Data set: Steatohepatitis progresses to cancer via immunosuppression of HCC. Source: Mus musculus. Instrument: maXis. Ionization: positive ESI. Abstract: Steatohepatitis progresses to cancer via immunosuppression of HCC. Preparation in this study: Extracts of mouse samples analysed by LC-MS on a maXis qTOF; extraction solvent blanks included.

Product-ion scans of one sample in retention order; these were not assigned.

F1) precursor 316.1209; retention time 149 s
[137.058,25%]
[147.080,31%]
[149.062,31%]
[158.119,21%]
[161.058,23%]
[165.069,27%]
[171.113,26%]
[185.108,25%]
[234.149,100%]
[248.021,19%]
[254.082,18%]
[271.112,23%]
[271.210,21%]
[297.111,49%]
[314.125,25%]
[314.191,33%]
[314.225,21%]
[316.125,22%]

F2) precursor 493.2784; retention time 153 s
[116.066,8%]
[120.057,8%]
[155.118,13%]
[172.075,8%]
[185.064,9%]
[251.069,8%]
[265.086,25%]
[267.122,14%]
[281.135,11%]
[450.244,9%]
[464.241,9%]
[490.210,8%]
[490.286,8%]
[490.936,10%]
[491.196,8%]
[491.256,10%]
[491.751,9%]
[493.281,100%]

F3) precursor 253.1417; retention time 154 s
[118.084,8%]
[125.058,7%]
[133.097,7%]
[166.087,14%]
[177.019,7%]
[181.092,8%]
[187.092,7%]
[191.120,8%]
[199.084,8%]
[202.003,9%]
[209.076,7%]
[229.045,8%]
[234.125,8%]
[235.085,8%]
[237.158,8%]
[243.047,9%]
[249.148,8%]
[253.140,100%]

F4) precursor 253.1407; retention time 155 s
[120.080,5%]
[121.068,6%]
[129.101,6%]
[146.112,6%]
[147.079,6%]
[149.096,7%]
[156.076,7%]
[165.090,6%]
[176.114,8%]
[177.104,6%]
[178.047,11%]
[182.083,6%]
[203.037,5%]
[210.107,6%]
[211.035,7%]
[222.139,5%]
[236.040,8%]
[253.140,100%]

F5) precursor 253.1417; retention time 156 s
[97.062,14%]
[120.081,33%]
[136.036,13%]
[160.074,14%]
[172.088,12%]
[182.080,16%]
[185.019,17%]
[191.128,14%]
[193.121,12%]
[195.102,13%]
[197.087,13%]
[209.083,17%]
[235.942,14%]
[239.061,17%]
[240.082,14%]
[241.040,12%]
[244.156,12%]
[253.139,100%]

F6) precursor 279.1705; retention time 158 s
[86.095,49%]
[120.081,94%]
[121.082,16%]
[131.092,7%]
[132.101,7%]
[144.083,6%]
[154.053,5%]
[166.087,8%]
[193.043,7%]
[193.089,8%]
[204.106,6%]
[220.102,5%]
[233.104,5%]
[233.169,10%]
[249.108,5%]
[269.127,10%]
[271.059,8%]
[279.167,100%]

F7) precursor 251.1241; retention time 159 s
[120.073,50%]
[144.054,45%]
[146.059,91%]
[149.089,46%]
[156.075,80%]
[175.119,70%]
[177.020,59%]
[182.145,59%]
[188.079,100%]
[189.078,52%]
[192.952,48%]
[194.059,70%]
[210.074,48%]
[228.100,75%]
[233.038,68%]
[233.154,79%]
[234.147,77%]
[249.077,77%]

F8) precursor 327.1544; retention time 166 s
[178.122,19%]
[182.077,33%]
[190.085,17%]
[200.089,19%]
[222.113,53%]
[224.125,78%]
[250.109,72%]
[251.109,27%]
[264.122,37%]
[267.135,90%]
[268.140,35%]
[274.107,30%]
[291.137,41%]
[292.118,100%]
[293.127,20%]
[308.174,19%]
[309.142,31%]
[325.177,23%]

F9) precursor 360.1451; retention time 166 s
[86.095,14%]
[107.051,9%]
[136.081,12%]
[148.050,8%]
[193.049,23%]
[198.124,7%]
[201.120,8%]
[216.109,7%]
[265.152,9%]
[272.086,10%]
[299.047,8%]
[299.091,100%]
[315.040,8%]
[340.173,8%]
[350.661,14%]
[358.097,9%]
[358.146,7%]
[360.146,22%]

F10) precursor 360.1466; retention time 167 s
[167.074,22%]
[193.051,26%]
[216.106,20%]
[256.102,23%]
[283.107,25%]
[284.092,36%]
[285.098,43%]
[298.105,22%]
[299.090,100%]
[300.092,30%]
[301.111,43%]
[302.114,20%]
[308.096,32%]
[326.102,37%]
[337.035,20%]
[358.128,56%]
[358.180,32%]
[358.202,28%]

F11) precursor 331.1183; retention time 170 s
[84.066,15%]
[84.081,19%]
[107.048,18%]
[114.057,16%]
[116.068,27%]
[120.081,18%]
[123.045,37%]
[149.060,100%]
[160.135,25%]
[161.063,40%]
[162.061,15%]
[193.049,20%]
[237.130,14%]
[293.151,14%]
[295.090,15%]
[299.090,23%]
[313.103,32%]
[315.120,17%]

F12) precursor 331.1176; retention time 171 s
[116.070,25%]
[120.079,24%]
[121.064,24%]
[123.045,36%]
[137.057,45%]
[149.059,81%]
[244.131,27%]
[264.111,29%]
[265.269,28%]
[295.102,44%]
[299.089,100%]
[299.118,29%]
[300.093,35%]
[313.109,34%]
[314.171,34%]
[315.130,45%]
[329.224,37%]
[331.115,77%]

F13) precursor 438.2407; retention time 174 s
[116.066,17%]
[147.042,37%]
[195.111,14%]
[201.056,14%]
[204.102,68%]
[221.129,21%]
[265.083,22%]
[273.165,19%]
[291.063,20%]
[292.206,41%]
[348.117,36%]
[362.141,18%]
[386.164,18%]
[418.228,19%]
[419.186,20%]
[421.207,21%]
[436.222,100%]
[438.245,50%]

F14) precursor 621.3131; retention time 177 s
[86.099,19%]
[110.075,29%]
[132.096,20%]
[136.076,43%]
[149.093,16%]
[199.189,27%]
[227.173,18%]
[341.166,29%]
[345.692,20%]
[363.100,18%]
[487.183,17%]
[499.248,31%]
[508.232,21%]
[555.757,21%]
[568.307,18%]
[604.171,19%]
[618.270,23%]
[621.308,100%]

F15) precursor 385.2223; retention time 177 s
[85.064,14%]
[131.087,12%]
[175.131,14%]
[193.049,14%]
[194.049,16%]
[211.109,20%]
[222.065,14%]
[299.089,13%]
[301.178,14%]
[321.162,14%]
[324.102,14%]
[341.103,25%]
[347.182,21%]
[365.197,27%]
[368.164,13%]
[383.117,18%]
[383.207,40%]
[385.221,100%]

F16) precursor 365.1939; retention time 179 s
[84.082,65%]
[86.095,100%]
[114.070,65%]
[116.071,71%]
[119.087,73%]
[121.065,52%]
[185.117,51%]
[201.126,86%]
[213.083,52%]
[235.069,52%]
[258.089,55%]
[283.164,79%]
[311.225,75%]
[329.175,73%]
[346.036,52%]
[347.174,92%]
[349.193,73%]
[363.184,58%]

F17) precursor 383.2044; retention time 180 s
[97.030,40%]
[124.079,59%]
[142.074,43%]
[147.090,50%]
[155.085,52%]
[160.121,63%]
[205.097,40%]
[254.159,41%]
[263.130,56%]
[301.175,59%]
[329.168,51%]
[347.184,61%]
[365.198,99%]
[371.085,47%]
[372.098,46%]
[381.126,55%]
[381.181,100%]
[381.231,69%]

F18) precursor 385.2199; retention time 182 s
[115.085,8%]
[123.093,9%]
[130.052,7%]
[137.063,8%]
[173.058,8%]
[184.074,6%]
[237.084,7%]
[241.163,6%]
[243.117,9%]
[279.170,11%]
[283.057,7%]
[293.201,7%]
[297.120,16%]
[347.188,13%]
[365.182,10%]
[368.154,7%]
[383.201,23%]
[385.217,100%]

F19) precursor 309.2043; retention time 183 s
[107.055,19%]
[124.078,48%]
[133.103,21%]
[136.072,22%]
[145.060,25%]
[164.071,45%]
[165.077,22%]
[182.081,40%]
[184.098,34%]
[190.077,19%]
[244.731,21%]
[247.075,90%]
[248.076,23%]
[265.083,19%]
[267.103,19%]
[274.117,22%]
[291.201,53%]
[307.157,100%]

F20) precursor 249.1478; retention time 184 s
[92.923,11%]
[111.042,8%]
[118.066,9%]
[124.049,10%]
[136.013,8%]
[146.055,7%]
[149.063,9%]
[177.091,17%]
[187.073,7%]
[203.141,9%]
[216.030,12%]
[218.117,10%]
[225.090,8%]
[231.139,12%]
[236.142,8%]
[239.132,9%]
[240.116,9%]
[249.147,100%]

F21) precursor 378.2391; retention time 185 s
[86.096,27%]
[120.079,36%]
[123.120,16%]
[146.125,12%]
[166.085,17%]
[185.165,100%]
[211.140,17%]
[213.161,86%]
[214.162,15%]
[220.140,13%]
[237.077,12%]
[245.137,15%]
[259.094,12%]
[263.135,19%]
[279.165,27%]
[361.160,16%]
[376.209,27%]
[378.234,61%]

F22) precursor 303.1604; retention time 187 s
[76.044,8%]
[133.065,100%]
[134.064,9%]
[147.079,11%]
[171.118,7%]
[173.091,23%]
[180.105,7%]
[186.119,9%]
[237.233,7%]
[239.106,14%]
[240.108,9%]
[248.929,7%]
[255.070,9%]
[256.110,9%]
[267.138,17%]
[283.143,8%]
[285.145,14%]
[290.086,10%]

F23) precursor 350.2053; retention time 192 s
[84.080,34%]
[118.066,17%]
[128.075,17%]
[129.107,19%]
[134.098,24%]
[145.105,20%]
[148.079,19%]
[158.114,21%]
[174.105,22%]
[285.189,19%]
[286.191,46%]
[303.182,20%]
[304.204,58%]
[305.204,25%]
[313.261,18%]
[334.210,31%]
[348.192,100%]
[350.209,37%]

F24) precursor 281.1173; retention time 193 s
[81.072,13%]
[112.083,21%]
[132.100,12%]
[133.066,15%]
[158.914,12%]
[181.052,13%]
[183.084,13%]
[188.087,15%]
[193.124,15%]
[195.024,12%]
[198.042,31%]
[239.106,13%]
[244.148,13%]
[257.164,18%]
[259.131,12%]
[263.101,14%]
[275.135,18%]
[281.114,100%]

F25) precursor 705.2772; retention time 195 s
[133.028,14%]
[149.060,24%]
[177.016,14%]
[245.131,15%]
[303.167,16%]
[367.205,21%]
[443.161,27%]
[461.170,39%]
[515.219,14%]
[578.218,44%]
[579.207,18%]
[685.207,15%]
[686.087,15%]
[701.883,17%]
[702.317,17%]
[702.372,20%]
[703.324,19%]
[705.278,100%]

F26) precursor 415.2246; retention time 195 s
[137.061,10%]
[181.101,9%]
[189.095,7%]
[220.134,19%]
[237.157,13%]
[250.142,16%]
[267.170,8%]
[285.066,10%]
[293.117,7%]
[297.079,8%]
[375.150,6%]
[384.682,7%]
[395.295,7%]
[405.726,7%]
[413.166,11%]
[413.246,15%]
[413.304,14%]
[415.225,100%]

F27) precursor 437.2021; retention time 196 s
[164.070,5%]
[166.087,7%]
[182.079,5%]
[183.083,7%]
[186.810,6%]
[190.097,5%]
[227.140,5%]
[234.107,6%]
[241.128,7%]
[246.113,6%]
[293.097,10%]
[375.182,5%]
[425.662,6%]
[434.439,5%]
[434.899,9%]
[435.200,9%]
[435.248,7%]
[437.207,100%]

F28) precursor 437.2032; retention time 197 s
[116.073,12%]
[129.102,30%]
[147.085,10%]
[204.108,14%]
[251.147,12%]
[263.138,12%]
[269.140,12%]
[284.173,13%]
[289.128,11%]
[320.125,10%]
[348.686,12%]
[351.203,14%]
[351.891,12%]
[399.197,15%]
[422.213,11%]
[434.834,12%]
[435.242,13%]
[437.204,100%]

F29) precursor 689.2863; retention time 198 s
[166.092,7%]
[211.120,7%]
[214.120,7%]
[343.166,67%]
[344.171,75%]
[345.175,20%]
[466.233,15%]
[467.236,7%]
[468.251,10%]
[469.268,8%]
[565.317,7%]
[591.319,8%]
[592.328,8%]
[607.228,7%]
[686.230,8%]
[686.363,8%]
[687.272,12%]
[689.286,100%]

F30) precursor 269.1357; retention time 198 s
[84.080,6%]
[105.071,8%]
[110.070,10%]
[119.083,7%]
[136.049,6%]
[156.079,13%]
[174.105,7%]
[189.154,6%]
[190.061,7%]
[205.105,7%]
[209.084,7%]
[224.162,7%]
[226.104,7%]
[227.013,7%]
[235.779,7%]
[252.156,11%]
[261.127,8%]
[269.136,100%]
